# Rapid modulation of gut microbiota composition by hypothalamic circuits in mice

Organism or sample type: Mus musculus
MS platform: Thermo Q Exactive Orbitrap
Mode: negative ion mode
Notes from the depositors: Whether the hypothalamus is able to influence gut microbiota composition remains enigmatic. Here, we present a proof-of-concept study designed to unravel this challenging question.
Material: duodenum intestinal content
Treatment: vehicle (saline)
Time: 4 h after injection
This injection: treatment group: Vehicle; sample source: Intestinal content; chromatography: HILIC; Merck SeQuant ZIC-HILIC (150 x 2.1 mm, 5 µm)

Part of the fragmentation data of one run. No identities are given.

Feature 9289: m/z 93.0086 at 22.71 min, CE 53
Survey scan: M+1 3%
ion at 83.9158, 100
ion at 63.1974, 94
ion at 63.2401, 91
ion at 83.5094, 90
ion at 66.5356, 81

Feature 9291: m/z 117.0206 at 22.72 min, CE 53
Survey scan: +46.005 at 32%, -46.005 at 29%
ion at 73.0298, 100
ion at 91.9910, 21
ion at 66.7165, 16

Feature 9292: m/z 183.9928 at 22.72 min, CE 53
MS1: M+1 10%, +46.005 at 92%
ion at 68.9958, 100
ion at 69.9994, 60
ion at 113.9902, 32
ion at 57.9756, 28
ion at 112.9874, 16
ion at 70.0549, 12
ion at 52.9712, 11
ion at 54.8915, 10

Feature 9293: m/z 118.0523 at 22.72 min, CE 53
ion at 74.0250, 100
ion at 72.0092, 36
ion at 60.9682, 23
ion at 78.9742, 22

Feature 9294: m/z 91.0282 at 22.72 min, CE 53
ion at 58.7997, 100
ion at 51.2449, 97
ion at 71.3582, 95

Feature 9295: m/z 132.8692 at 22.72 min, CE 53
ion at 132.8693, 100
ion at 68.9959, 63
ion at 85.9217, 19
ion at 71.0142, 15

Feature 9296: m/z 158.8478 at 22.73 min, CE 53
ion at 158.8480, 100
ion at 91.9919, 84
ion at 107.9924, 44
ion at 141.9519, 44
ion at 149.1920, 43
ion at 130.0552, 43

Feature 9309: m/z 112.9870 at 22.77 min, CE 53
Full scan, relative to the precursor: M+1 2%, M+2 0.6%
ion at 68.9958, 100
ion at 112.9870, 3

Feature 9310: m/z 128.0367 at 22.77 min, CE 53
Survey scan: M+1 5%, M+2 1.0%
ion at 128.0369, 100
ion at 75.1139, 7
ion at 71.9851, 6
ion at 81.3921, 6
ion at 76.7092, 6
ion at 53.1583, 5

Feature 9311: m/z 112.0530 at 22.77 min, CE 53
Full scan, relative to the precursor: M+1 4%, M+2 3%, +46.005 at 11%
ion at 112.0531, 100
ion at 91.9923, 6
ion at 79.0394, 5
ion at 97.3469, 4
ion at 51.5983, 4
ion at 71.8197, 4

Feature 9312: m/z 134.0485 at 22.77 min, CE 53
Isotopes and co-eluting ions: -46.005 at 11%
ion at 134.0489, 100
ion at 107.0377, 35
ion at 91.9925, 19
ion at 87.0707, 18

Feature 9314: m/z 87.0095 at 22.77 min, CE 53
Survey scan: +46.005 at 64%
ion at 81.1430, 100
ion at 60.4343, 98
ion at 71.9719, 97
ion at 62.7594, 90
ion at 67.1675, 90

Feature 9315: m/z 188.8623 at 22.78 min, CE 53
ion at 61.9883, 100
ion at 142.8700, 31
ion at 160.8805, 21
ion at 91.9902, 16
ion at 171.0508, 14
ion at 117.9129, 13
ion at 61.0179, 11

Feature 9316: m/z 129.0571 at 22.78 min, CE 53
ion at 84.9441, 100
ion at 91.9918, 35
ion at 79.5310, 25
ion at 102.5733, 24
ion at 121.9358, 23

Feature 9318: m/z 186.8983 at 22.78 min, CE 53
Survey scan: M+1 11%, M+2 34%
ion at 61.9884, 100
ion at 122.8954, 43
ion at 91.9901, 11
ion at 64.0334, 9
ion at 121.8534, 8

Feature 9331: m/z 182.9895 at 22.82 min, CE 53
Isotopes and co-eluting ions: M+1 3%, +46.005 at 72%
ion at 68.9959, 100
ion at 112.9870, 24

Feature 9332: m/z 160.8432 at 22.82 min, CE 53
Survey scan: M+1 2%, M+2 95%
ion at 160.8434, 100
ion at 91.9928, 4
ion at 107.0577, 3
ion at 68.8255, 3
ion at 70.5797, 3
ion at 83.6706, 3

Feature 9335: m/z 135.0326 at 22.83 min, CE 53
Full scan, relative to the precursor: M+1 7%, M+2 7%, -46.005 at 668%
ion at 92.0262, 100
ion at 135.0327, 69
ion at 65.0146, 45
ion at 89.0252, 19
ion at 66.0098, 16
ion at 91.9558, 11

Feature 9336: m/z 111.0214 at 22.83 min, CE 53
ion at 91.9910, 100
ion at 111.0215, 91
ion at 57.2766, 40
ion at 69.1772, 39
ion at 86.6850, 39
ion at 66.1835, 38
ion at 70.5053, 38
ion at 76.7481, 35
ion at 61.1392, 35
ion at 73.8617, 35
ion at 69.1858, 34
ion at 51.4396, 33

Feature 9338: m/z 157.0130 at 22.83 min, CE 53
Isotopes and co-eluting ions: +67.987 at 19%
ion at 89.0250, 100
ion at 133.4397, 39
ion at 50.8606, 35
ion at 151.1889, 35
ion at 67.8001, 32
ion at 66.5416, 32

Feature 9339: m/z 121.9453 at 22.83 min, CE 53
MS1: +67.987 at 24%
ion at 61.9884, 100
ion at 94.0310, 17
ion at 71.0932, 13
ion at 107.9512, 13

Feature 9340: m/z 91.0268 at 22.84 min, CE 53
ion at 74.8468, 100
ion at 57.0488, 83

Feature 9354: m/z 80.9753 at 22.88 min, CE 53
ion at 59.2919, 100
ion at 56.2063, 97
ion at 55.9872, 90
ion at 51.7116, 79

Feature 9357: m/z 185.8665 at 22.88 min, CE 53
ion at 61.9883, 100
ion at 139.8740, 52
ion at 157.8848, 29
ion at 57.9756, 13
ion at 111.1194, 12
ion at 91.9916, 10
ion at 59.9426, 9

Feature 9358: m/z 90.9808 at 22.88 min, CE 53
ion at 72.3804, 100
ion at 58.1474, 92
ion at 63.6231, 90
ion at 75.1249, 88
ion at 74.4482, 87
ion at 72.8710, 83
ion at 59.4583, 80
ion at 64.5775, 77

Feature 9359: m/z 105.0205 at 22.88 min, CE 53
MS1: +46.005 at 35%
ion at 59.0138, 100
ion at 99.2251, 10
ion at 64.6183, 10
ion at 64.8760, 9
ion at 51.4841, 9
ion at 67.3092, 9
ion at 51.8551, 8

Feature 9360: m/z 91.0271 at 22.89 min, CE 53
ion at 73.0880, 100
ion at 87.0229, 94
ion at 69.4510, 88
ion at 59.8791, 80
ion at 78.8447, 79
ion at 70.4307, 74
ion at 58.7433, 72
ion at 52.1011, 71
ion at 53.5287, 68
ion at 52.2879, 65

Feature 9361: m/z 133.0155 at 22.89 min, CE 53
ion at 68.9959, 100
ion at 72.9937, 28
ion at 56.0012, 23

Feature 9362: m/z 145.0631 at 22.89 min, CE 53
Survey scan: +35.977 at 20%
ion at 91.9921, 100
ion at 51.1938, 88
ion at 56.9316, 86
ion at 90.1083, 86
ion at 86.6893, 81
ion at 80.6964, 77
ion at 63.2052, 74

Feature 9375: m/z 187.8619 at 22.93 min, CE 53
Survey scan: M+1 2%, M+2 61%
ion at 61.9883, 100
ion at 141.8694, 58
ion at 159.8801, 38
ion at 187.8615, 7

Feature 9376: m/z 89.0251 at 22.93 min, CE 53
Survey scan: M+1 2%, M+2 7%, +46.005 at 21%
ion at 89.0251, 100
ion at 71.0140, 4
ion at 87.0095, 3
ion at 55.7127, 2
ion at 59.8055, 2
ion at 57.1558, 2

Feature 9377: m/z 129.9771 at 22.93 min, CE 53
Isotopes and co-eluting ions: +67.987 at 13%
ion at 61.9884, 100
ion at 88.0411, 5
ion at 119.0591, 4
ion at 115.9576, 3
ion at 79.1090, 3
ion at 59.9951, 3
ion at 55.0091, 3

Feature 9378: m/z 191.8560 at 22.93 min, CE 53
ion at 61.9884, 100
ion at 145.8637, 43
ion at 163.8747, 29
ion at 91.9908, 10
ion at 103.9210, 6
ion at 98.8578, 6

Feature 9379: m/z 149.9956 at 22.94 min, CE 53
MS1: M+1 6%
ion at 149.9959, 100
ion at 104.7988, 96
ion at 65.1227, 87
ion at 137.5775, 85
ion at 53.9521, 80
ion at 66.4018, 77
ion at 58.3612, 71
ion at 72.5669, 68

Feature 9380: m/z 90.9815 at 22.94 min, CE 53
ion at 56.1726, 100
ion at 68.0276, 92
ion at 86.6911, 92
ion at 52.6785, 92
ion at 56.8268, 90
ion at 51.3791, 87

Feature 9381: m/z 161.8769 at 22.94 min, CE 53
ion at 143.8667, 100
ion at 161.8777, 63
ion at 52.9382, 27
ion at 53.0750, 22

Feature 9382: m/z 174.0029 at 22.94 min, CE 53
ion at 61.9883, 100
ion at 167.5563, 8
ion at 166.9069, 7
ion at 158.2557, 7
ion at 64.7132, 7
ion at 88.8700, 6
ion at 63.6678, 6
ion at 71.5972, 6

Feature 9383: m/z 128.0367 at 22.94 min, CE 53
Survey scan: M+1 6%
ion at 84.9436, 100
ion at 91.9908, 23
ion at 105.3789, 22
ion at 71.4798, 20
ion at 94.0666, 18
ion at 50.3638, 18
ion at 67.1811, 17

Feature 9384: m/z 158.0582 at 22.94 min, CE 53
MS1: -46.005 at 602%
ion at 61.9883, 100
ion at 94.5910, 20
ion at 135.5102, 18
ion at 74.1735, 16
ion at 60.4505, 15
ion at 56.7975, 15

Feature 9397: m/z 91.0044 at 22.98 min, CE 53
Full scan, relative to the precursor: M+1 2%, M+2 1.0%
ion at 60.4164, 100
ion at 79.9682, 94
ion at 62.3440, 85
ion at 82.8491, 82
ion at 58.3365, 76

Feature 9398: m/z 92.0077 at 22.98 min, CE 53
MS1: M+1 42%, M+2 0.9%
ion at 69.1768, 100
ion at 69.2120, 95
ion at 55.6268, 85

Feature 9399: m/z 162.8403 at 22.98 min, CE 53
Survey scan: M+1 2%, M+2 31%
ion at 162.8404, 100
ion at 61.9884, 14
ion at 55.5205, 4
ion at 130.4964, 4
ion at 51.1916, 4
ion at 58.1316, 3

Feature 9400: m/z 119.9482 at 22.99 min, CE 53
ion at 61.9883, 100
ion at 91.9925, 6
ion at 109.9560, 5
ion at 106.8980, 4

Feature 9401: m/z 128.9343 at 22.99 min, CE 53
ion at 84.9436, 100
ion at 91.9921, 41
ion at 94.3188, 23
ion at 93.2957, 20
ion at 102.3384, 20
ion at 113.7451, 20
ion at 82.2718, 20
ion at 73.2940, 19

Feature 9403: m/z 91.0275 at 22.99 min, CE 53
ion at 68.1091, 100
ion at 74.3529, 87
ion at 65.7983, 87
ion at 59.7512, 82
ion at 74.1686, 78
ion at 80.0584, 78
ion at 76.1861, 77
ion at 60.8033, 73
ion at 55.1736, 71
ion at 71.7626, 70

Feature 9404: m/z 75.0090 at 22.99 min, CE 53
ion at 75.0090, 100
ion at 69.4271, 12
ion at 65.3548, 10
ion at 59.8763, 10
ion at 50.0504, 10

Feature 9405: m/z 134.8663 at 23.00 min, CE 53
ion at 92.0263, 100
ion at 134.8670, 49
ion at 65.0145, 46
ion at 89.0255, 21
ion at 66.0101, 18
ion at 80.9381, 7

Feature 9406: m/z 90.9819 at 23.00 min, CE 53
ion at 54.0518, 100

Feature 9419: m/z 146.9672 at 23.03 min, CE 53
ion at 61.9883, 100

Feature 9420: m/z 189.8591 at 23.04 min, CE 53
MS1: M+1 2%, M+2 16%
ion at 61.9883, 100
ion at 143.8665, 66
ion at 161.8772, 41
ion at 189.8591, 6

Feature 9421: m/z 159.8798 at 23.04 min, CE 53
ion at 141.8697, 100
ion at 159.8798, 78
ion at 61.9884, 66
ion at 97.8895, 13

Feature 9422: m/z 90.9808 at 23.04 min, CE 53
ion at 70.3630, 100
ion at 83.7265, 99
ion at 62.8762, 98
ion at 51.1777, 97
ion at 61.8030, 94

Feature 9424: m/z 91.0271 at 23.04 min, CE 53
ion at 80.7045, 100
ion at 56.3939, 91
ion at 53.8069, 90
ion at 63.3977, 86

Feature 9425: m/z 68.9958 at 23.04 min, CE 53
ion at 57.1687, 100

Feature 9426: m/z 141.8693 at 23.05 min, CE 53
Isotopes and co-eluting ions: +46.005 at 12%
ion at 88.8712, 100
ion at 92.8378, 88
ion at 56.3866, 76
ion at 74.3197, 73

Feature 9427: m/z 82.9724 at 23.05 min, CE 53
ion at 54.3370, 100
ion at 60.6872, 95
ion at 71.3457, 95
ion at 56.4735, 95
ion at 74.9215, 81

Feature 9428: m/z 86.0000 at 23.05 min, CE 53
ion at 86.0002, 100
ion at 51.3349, 41
ion at 61.1646, 40
ion at 59.6438, 34
ion at 59.1389, 32
ion at 51.5238, 30

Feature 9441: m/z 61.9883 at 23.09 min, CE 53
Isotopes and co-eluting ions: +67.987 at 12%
ion at 61.9883, 100

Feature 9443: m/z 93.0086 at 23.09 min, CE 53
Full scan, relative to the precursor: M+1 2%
ion at 93.0103, 100
ion at 70.9677, 93
ion at 51.9431, 71

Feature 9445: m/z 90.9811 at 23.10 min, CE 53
ion at 60.6379, 100
ion at 55.9350, 99
ion at 77.9047, 95
ion at 55.1857, 95
ion at 57.9145, 82
ion at 54.5805, 77
